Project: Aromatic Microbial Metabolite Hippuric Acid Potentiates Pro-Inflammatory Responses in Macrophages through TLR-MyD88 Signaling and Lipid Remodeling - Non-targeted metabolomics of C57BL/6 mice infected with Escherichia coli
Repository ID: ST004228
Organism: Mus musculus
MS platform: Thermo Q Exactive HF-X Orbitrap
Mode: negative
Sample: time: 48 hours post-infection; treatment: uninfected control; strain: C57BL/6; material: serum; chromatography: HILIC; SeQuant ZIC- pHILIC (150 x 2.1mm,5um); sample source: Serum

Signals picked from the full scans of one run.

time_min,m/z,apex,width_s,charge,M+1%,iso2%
9.71,172.9579,1.2e6,8,-,-,-
9.71,117.0218,6.7e5,8,-,-,-
9.71,117.0296,2.9e5,6,-,-,-
9.72,157.1234,2.0e6,10,-,-,-
9.72,101.0608,1.3e6,7,-,-,-
9.72,253.0501,1.2e6,9,1,9,-
9.72,156.9460,5.9e5,66,-,-,-
9.72,179.0561,5.4e5,6,-,-,-
9.72,300.0491,4.3e5,9,-,-,-
9.72,174.0520,2.6e5,9,-,-,-
9.74,91.0221,2.4e6,7,-,-,-
9.74,272.8834,1.4e6,18,-,-,-
9.74,78.9590,1.2e6,9,-,-,-
9.74,324.9456,9.1e5,8,-,-,-
9.74,236.9295,5.1e5,10,-,-,-
9.74,232.9248,2.8e5,15,-,-,-
9.74,192.9114,2.6e5,32,-,-,-
9.74,268.9163,2.4e5,8,-,-,-
9.76,96.9697,4.3e6,11,-,-,-
9.76,129.0193,2.6e6,10,1,4,-
9.76,328.9811,1.8e6,9,-,-,-
9.76,246.9681,1.3e6,8,-,-,-
9.76,261.0075,1.3e6,12,1,10,7
9.76,251.0037,1.2e6,8,1,5,-
9.76,258.0384,5.0e5,8,-,-,-
9.76,327.9847,4.4e5,9,-,-,-
9.76,174.9469,3.6e5,10,-,-,-
9.76,258.9211,3.4e5,23,-,-,-
9.76,250.0074,2.8e5,7,-,-,-
9.76,350.8607,2.5e5,14,-,-,-
9.76,273.8832,2.5e5,18,-,-,-
9.78,116.9286,2.4e6,24,-,-,-
9.78,89.0244,1.2e6,11,-,-,-
9.78,195.9058,8.9e5,14,-,-,-
9.78,230.9969,5.9e5,10,-,-,-
9.78,171.0411,5.5e5,9,-,-,-
9.78,103.0400,4.1e5,10,-,-,-
9.78,406.9586,3.4e5,8,-,-,-
9.78,189.0518,2.8e5,8,-,-,-
9.78,154.9473,2.6e5,14,-,-,-
9.78,117.9286,2.4e5,41,-,-,-
9.80,179.0561,1.1e6,7,1,7,-
9.80,198.9544,3.4e5,53,-,-,-
9.80,268.0862,2.6e5,9,1,27,-
9.82,239.0167,4.5e6,5,1,4,1
9.82,193.0354,3.1e6,16,1,6,-
9.82,172.9579,2.0e6,8,-,-,-
9.82,336.8986,5.3e5,21,1,22,15
9.82,210.0286,3.2e5,8,-,-,-
9.82,223.0461,2.5e5,8,-,-,-
9.84,233.0780,1.5e6,9,1,8,-
9.84,145.0100,2.6e5,9,-,-,-
9.86,105.0378,1.4e6,5,-,-,-
9.86,234.9236,3.6e5,28,-,-,-
9.88,91.0221,2.4e6,18,-,-,-
9.88,157.1234,2.1e6,65,-,-,-
9.88,239.0344,8.8e5,9,1,7,-
9.88,73.0295,8.2e5,7,-,-,-
9.88,260.9986,5.1e5,10,-,-,-
9.88,250.9466,3.2e5,11,-,-,-
9.88,269.0128,2.6e5,11,-,-,-
9.89,219.1755,3.7e6,31,-,-,-
9.89,247.0309,2.6e6,10,-,-,-
9.89,156.9460,5.8e5,11,-,-,-
9.89,318.9796,3.5e5,12,-,-,-
9.91,105.0378,1.8e6,7,-,-,-
9.91,166.9961,6.4e5,9,-,-,-
9.91,344.9760,4.5e5,10,-,-,-
9.91,244.9395,4.5e5,9,-,-,-
9.91,166.0145,3.0e5,11,-,-,-
9.93,146.0175,4.6e6,9,1,2,-
9.93,138.0197,3.2e6,9,-,-,-
9.93,147.0184,7.6e5,10,-,-,-
9.93,145.0175,5.8e5,9,-,-,-
9.93,149.0276,3.2e5,10,-,-,-
9.93,422.9534,2.4e5,9,-,-,-
9.95,229.0120,3.5e6,16,1,6,2
9.97,140.0118,1.3e6,3,-,-,-
9.97,145.0178,4.5e5,6,-,-,-
9.99,172.9579,1.3e6,10,-,-,-
9.99,87.0451,9.6e5,5,-,-,-
9.99,260.0889,6.2e5,9,1,11,-
10.01,306.9894,4.3e5,9,-,-,-
10.03,140.0118,3.0e6,9,1,2,-
10.03,78.9590,2.6e6,5,-,-,-
10.03,133.0142,1.5e6,5,-,-,-
10.03,312.1091,4.6e5,8,1,16,-
10.03,361.0074,3.9e5,6,-,-,-
10.03,283.0299,2.6e5,6,-,-,-
10.05,174.9470,4.0e6,5,-,-,-
10.05,93.0346,3.5e6,9,-,-,-
10.05,135.0299,1.6e6,10,1,4,-
10.05,333.0595,1.6e6,7,1,10,4
10.05,252.9244,1.6e6,5,-,-,-
10.05,234.9138,1.2e6,5,-,-,-
10.05,312.8913,7.1e5,5,-,-,-
10.05,277.0331,5.5e5,7,-,-,-
10.05,237.9888,4.8e5,7,-,-,-
10.05,330.9018,4.8e5,5,-,-,-
10.05,374.8470,3.1e5,3,-,-,-
